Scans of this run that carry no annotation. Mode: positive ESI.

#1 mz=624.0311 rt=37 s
269.938 1
290.927 1
331.953 2
351.959 1
393.971 3
413.975 2
415.970 2
455.986 3
475.992 3
477.988 5
540.005 14
541.007 2
558.014 5
622.029 100
624.032 2

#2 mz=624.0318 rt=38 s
331.954 2
351.960 1
393.969 3
413.976 2
415.970 2
455.986 2
475.992 3
477.989 4
540.006 11
541.007 1
558.014 4
622.029 100
624.033 2

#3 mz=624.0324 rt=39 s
331.954 1
351.958 1
393.970 3
395.965 1
413.976 2
415.972 2
455.985 2
475.992 3
477.988 5
540.005 11
541.008 1
558.015 4
622.028 100
624.031 2

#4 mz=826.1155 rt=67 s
146.062 9
188.072 69
189.074 7
203.052 24
205.098 19
289.943 9
455.987 6
540.006 9
622.028 100
623.027 16
624.028 7
644.010 5

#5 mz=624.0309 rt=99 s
289.942 1
331.954 2
351.960 1
393.970 4
413.977 2
415.974 2
455.987 3
457.982 1
475.992 3
477.989 5
540.005 13
541.006 2
558.015 4
622.029 100
624.032 2

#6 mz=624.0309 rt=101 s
289.943 1
331.954 2
351.959 1
393.969 3
413.976 2
415.971 2
455.985 4
475.992 4
477.989 5
540.005 13
541.008 2
558.016 5
622.029 100
624.033 2

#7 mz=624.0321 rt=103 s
125.992 1
289.943 1
331.953 2
351.960 2
393.971 3
413.975 2
415.971 3
455.986 3
457.982 1
475.992 4
477.988 6
540.005 14
541.006 2
558.014 5
622.028 100
624.031 3

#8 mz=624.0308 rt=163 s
289.943 1
331.953 2
351.959 2
393.969 3
413.975 1
415.972 2
455.985 2
475.992 3
477.988 5
540.005 11
541.008 2
558.015 5
622.029 100
624.031 2

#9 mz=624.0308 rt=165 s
331.953 1
351.958 1
373.963 1
393.970 3
413.976 2
415.971 2
455.985 2
475.992 3
477.988 5
540.005 13
541.005 1
558.014 4
622.029 100
624.032 2

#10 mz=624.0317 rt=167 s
269.938 2
289.943 1
331.953 2
333.949 1
351.960 1
393.970 4
413.975 2
415.973 2
455.986 3
457.978 1
475.992 3
477.987 5
540.004 14
541.010 1
558.015 5
622.028 100
624.033 2

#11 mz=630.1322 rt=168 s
111.047 7
185.013 12
201.007 24
219.021 23
303.050 100
304.056 10
324.024 9
325.035 9
331.099 49
332.110 6
334.062 18
340.997 9
359.009 11
377.017 23
401.017 9
419.030 11
485.033 10
487.078 7

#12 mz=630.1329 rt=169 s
158.996 13
201.008 12
219.017 11
303.049 100
304.052 15
324.023 16
325.030 9
331.100 37
334.064 11
340.996 17
359.006 19
377.017 20
395.027 12
396.030 8
419.026 9
445.041 9
485.037 11
503.047 11

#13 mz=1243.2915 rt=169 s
129.060 3
219.023 3
303.049 25
304.054 6
305.053 4
325.034 3
331.100 25
334.066 4
487.075 3
503.051 4
629.049 7
631.096 5
632.102 4
633.140 100
634.141 42
635.143 8
649.102 9
951.140 4

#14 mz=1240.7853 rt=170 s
201.006 4
245.033 4
303.050 21
331.098 24
631.094 5
633.140 100
634.142 23
635.144 5
649.109 7

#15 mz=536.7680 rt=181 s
97.028 4
112.077 5
145.050 8
161.134 12
163.061 3
255.211 7
414.337 9
415.336 6
432.346 7
435.272 4
457.205 57
457.706 20
458.204 8
527.763 100
528.264 48
528.765 24
529.265 7
536.768 5

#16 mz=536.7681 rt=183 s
97.029 5
112.077 6
127.041 6
145.050 6
161.133 16
163.062 5
255.210 9
273.220 8
414.336 14
432.347 10
433.350 5
457.205 100
457.706 46
458.208 10
527.762 76
528.261 46
528.764 13
536.765 8

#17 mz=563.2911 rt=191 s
121.065 8
145.051 16
161.134 9
255.210 12
430.333 11
457.205 53
457.705 24
490.351 14
512.237 10
512.742 6
518.242 7
526.754 33
527.254 24
527.753 9
535.759 100
536.260 49
536.762 12
556.761 12

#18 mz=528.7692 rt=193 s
145.049 9
147.118 8
163.060 7
416.350 11
457.203 21
457.708 7
519.762 9
520.260 9
520.772 8
528.770 100

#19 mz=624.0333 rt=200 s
289.942 1
331.953 2
351.962 1
393.971 4
413.976 2
415.971 2
455.988 3
475.993 3
477.988 5
540.004 11
541.003 1
558.013 4
622.029 100
624.031 2

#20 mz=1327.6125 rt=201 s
115.042 6
133.053 9
145.051 7
163.060 16
181.122 11
215.178 7
271.206 6
295.100 10
325.115 14
397.306 13
398.306 6
399.325 12
415.320 100
416.325 39
417.334 43
418.341 10
577.371 10
579.388 13

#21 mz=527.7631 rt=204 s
114.092 1
124.114 1
126.129 1
127.039 1
145.051 2
157.101 1
163.061 1
253.194 2
414.335 4
415.339 2
456.197 5
456.700 2
479.136 1
518.757 6
519.255 6
519.755 2
520.251 1
527.763 100

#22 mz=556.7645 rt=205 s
131.086 4
149.097 8
161.134 6
163.113 4
414.335 5
457.205 47
457.706 24
458.208 7
474.356 5
513.248 6
518.756 8
519.252 9
519.753 4
527.763 100
528.265 48
528.765 15
529.267 4
548.767 4

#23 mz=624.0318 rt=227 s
269.937 1
289.943 1
331.954 2
351.958 1
393.970 4
413.976 2
415.972 2
455.987 3
457.983 1
475.991 4
477.988 7
540.005 13
541.008 1
558.015 5
622.029 100
624.032 2

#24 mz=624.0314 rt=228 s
289.943 1
290.929 1
291.938 1
331.954 2
351.961 2
393.970 4
413.976 3
415.973 2
455.986 3
475.994 4
477.988 6
540.005 13
541.008 2
558.015 4
622.029 100
624.032 2

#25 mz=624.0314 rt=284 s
274.933 1
289.943 2
291.940 1
329.957 1
331.951 2
351.960 1
353.954 1
393.969 4
413.975 2
415.970 2
455.986 3
475.993 3
477.988 5
540.005 14
541.006 2
558.014 4
622.029 100
624.030 2

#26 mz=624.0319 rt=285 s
269.937 1
289.944 2
311.948 1
331.953 2
351.960 1
393.970 3
413.975 2
415.970 3
455.986 4
457.986 1
475.993 3
477.988 6
540.004 12
541.008 2
558.016 4
622.029 100
624.030 3

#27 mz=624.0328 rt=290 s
269.936 1
289.942 1
290.930 1
331.954 2
351.962 2
393.972 4
413.977 2
415.972 2
455.986 3
457.983 1
475.993 3
477.988 6
540.005 14
541.006 2
558.015 4
622.029 100
624.031 2

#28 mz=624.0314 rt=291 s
269.938 2
287.949 1
289.943 1
290.926 1
331.954 3
351.961 2
373.963 1
393.970 4
413.975 2
415.971 3
455.987 4
475.993 3
477.989 6
540.005 17
541.006 2
558.013 6
622.028 100
624.032 3

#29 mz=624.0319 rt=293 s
289.944 1
331.954 1
351.960 2
393.970 3
413.977 2
415.971 2
455.986 3
475.992 3
477.988 6
540.005 14
541.008 2
558.016 3
622.029 100
624.029 3

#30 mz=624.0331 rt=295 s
269.937 1
289.945 1
311.947 1
331.954 3
351.959 1
393.970 4
413.976 3
415.971 2
455.985 3
457.982 1
475.993 3
477.989 5
540.004 13
541.008 2
558.016 5
622.029 100
624.032 3

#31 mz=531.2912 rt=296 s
364.239 1
367.244 51
368.249 10
369.247 3
531.292 100

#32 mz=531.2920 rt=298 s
187.036 3
192.112 2
367.245 65
368.249 14
369.252 3
528.764 2
529.271 3
531.292 100

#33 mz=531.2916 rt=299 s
187.040 5
367.245 69
368.250 11
369.249 5
529.271 4
531.291 100

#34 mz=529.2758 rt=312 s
341.156 4
365.229 54
366.230 8
367.248 5
529.276 100

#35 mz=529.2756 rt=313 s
187.032 4
365.229 61
366.231 15
367.231 4
529.275 100

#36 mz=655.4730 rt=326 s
311.220 19
312.219 6
345.266 5
367.244 15
368.249 6
655.474 100

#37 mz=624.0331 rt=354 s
269.938 1
289.942 1
331.954 2
351.959 2
393.970 3
413.976 2
415.973 2
455.987 3
475.992 3
477.988 7
540.006 13
541.006 1
558.016 4
622.029 100
624.033 2

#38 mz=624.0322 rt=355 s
289.943 1
290.930 1
331.953 2
351.959 1
393.970 4
413.976 2
415.970 2
455.987 3
475.990 3
477.988 5
540.005 11
541.008 2
558.015 5
622.029 100
624.030 3

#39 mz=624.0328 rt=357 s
287.949 1
289.944 2
290.926 1
331.953 2
333.949 1
351.959 2
393.970 3
413.974 2
415.972 2
455.988 3
475.994 4
477.988 7
540.005 17
541.004 2
558.016 5
622.029 100
622.161 1
624.034 3

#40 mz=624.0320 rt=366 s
269.938 1
289.943 1
331.953 2
351.960 1
393.970 4
413.975 2
415.970 2
455.986 2
457.981 1
475.995 3
477.988 6
540.004 13
541.007 1
558.014 5
622.029 100
624.034 3

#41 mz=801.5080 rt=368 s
147.047 6
173.050 7
273.187 5
293.209 8
311.220 29
312.221 6
327.255 5
349.232 6
350.241 5
367.237 16
457.252 20
458.261 8
513.280 22
514.280 5
637.463 64
638.466 19
639.468 9
801.510 100

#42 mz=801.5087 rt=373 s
293.211 9
311.218 16
327.252 8
349.235 7
367.244 8
457.256 16
513.283 10
514.280 7
637.462 81
638.468 20
639.476 11
799.497 6
801.511 100

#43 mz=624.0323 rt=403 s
269.939 1
287.948 1
289.943 1
291.936 1
331.954 2
351.958 1
393.971 4
413.977 2
415.972 2
455.987 3
457.983 1
475.993 3
477.988 5
540.006 13
541.006 1
558.015 5
622.029 100
624.031 2

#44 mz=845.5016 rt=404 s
184.074 100
185.078 9
201.040 4
315.109 4
465.209 4
535.285 13
607.307 8
608.303 4
717.413 6
719.397 11
720.397 6
759.423 16
760.430 6
761.442 4
799.453 8
800.460 4
843.520 5
845.500 8

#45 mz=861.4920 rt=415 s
184.073 11
243.085 9
301.088 12
385.184 10
425.178 24
426.174 11
469.201 7
519.291 29
520.295 11
623.289 6
689.357 8
703.399 100
704.402 35
705.408 6
757.449 15
815.446 12
827.490 10
861.490 8

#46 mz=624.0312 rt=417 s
269.938 1
289.944 1
331.955 2
351.959 1
353.953 1
393.969 3
395.965 1
413.976 3
415.973 2
455.987 3
475.993 4
477.988 5
478.991 1
540.004 14
541.010 1
558.016 4
622.029 100
624.031 3

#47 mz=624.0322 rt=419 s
289.943 2
290.927 1
331.954 1
333.948 1
349.962 1
351.959 2
393.970 5
413.975 3
415.972 3
455.986 4
457.983 1
475.994 3
477.989 6
540.005 14
541.006 2
558.016 4
622.029 100
624.030 2

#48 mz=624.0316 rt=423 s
125.991 1
269.938 1
289.944 2
290.930 1
331.953 2
349.964 1
351.959 2
393.969 4
413.975 2
415.971 2
455.987 3
475.993 4
477.989 7
540.005 15
541.007 2
558.015 5
622.029 100
624.029 2

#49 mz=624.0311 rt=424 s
331.952 2
351.960 2
353.953 1
393.970 3
413.977 2
415.970 2
455.988 3
457.982 1
475.991 3
477.989 5
540.004 13
541.009 2
558.014 4
622.029 100
624.032 3

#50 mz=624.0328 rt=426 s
289.944 1
290.925 1
329.957 1
331.955 2
351.961 2
353.954 1
393.972 3
413.976 2
415.972 2
455.986 2
475.993 3
477.988 4
540.006 12
541.010 2
558.016 4
622.029 100
624.031 2

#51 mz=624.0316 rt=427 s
289.942 2
290.929 1
331.954 2
333.950 1
351.961 2
353.956 1
393.971 4
413.977 2
415.971 2
455.986 3
457.981 1
475.992 4
477.989 7
540.005 15
541.007 2
558.015 5
622.029 100
624.035 2

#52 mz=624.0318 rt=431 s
289.941 2
331.953 3
351.960 1
353.955 1
393.969 4
413.977 2
415.971 3
455.985 3
457.983 2
475.994 2
477.989 5
540.004 12
541.008 2
558.015 6
622.029 100
624.031 3

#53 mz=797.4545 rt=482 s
134.983 100
191.009 16
233.017 21
247.036 15
305.037 15
317.109 23
427.244 12
445.255 23
446.261 10
467.218 12
469.254 30
509.282 11
539.335 14
563.366 14
579.361 28
581.244 18
597.367 16
709.363 14

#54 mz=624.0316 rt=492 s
125.992 1
269.935 1
289.942 1
331.955 2
373.965 1
393.970 4
413.977 3
415.970 3
455.986 3
457.984 1
475.994 3
477.988 6
478.985 1
540.004 15
541.006 2
558.015 5
622.029 100
624.035 3

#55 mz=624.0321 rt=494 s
289.944 1
331.953 2
351.960 1
393.971 4
413.976 2
415.971 2
455.986 3
475.991 3
477.989 5
540.005 14
541.006 2
558.015 5
622.029 100
624.032 2

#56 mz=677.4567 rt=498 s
198.054 4
207.100 12
211.062 4
223.129 6
261.145 7
263.126 10
313.272 6
317.169 5
335.256 7
394.274 4
407.275 6
449.324 4
519.364 100
520.366 38
521.367 6
573.406 20
631.418 7
677.465 5

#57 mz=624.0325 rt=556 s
125.995 1
269.937 2
331.954 2
351.960 2
373.965 1
393.970 3
395.967 1
413.978 3
415.973 2
455.987 3
457.982 1
475.991 3
477.988 7
540.004 12
541.003 2
558.014 5
622.029 100
624.031 3

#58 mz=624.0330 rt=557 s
269.938 2
274.932 1
287.947 1
331.953 3
351.962 2
393.971 4
413.978 3
415.975 2
455.988 5
475.994 3
477.987 8
478.987 1
540.005 16
541.005 3
558.015 6
559.020 1
622.029 100
624.028 3

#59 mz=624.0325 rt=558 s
267.942 1
289.942 2
331.956 2
351.960 2
393.969 3
395.962 2
413.978 3
415.970 2
455.988 4
457.983 2
475.993 3
477.988 7
478.987 1
540.005 13
541.008 3
558.015 5
622.029 100
624.036 2

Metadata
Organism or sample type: Solanum lycopersicum
MS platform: maXis
Run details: method: maXis QTOF, C18, positive mode
Study: 3D Nightshade MaXis
Accession: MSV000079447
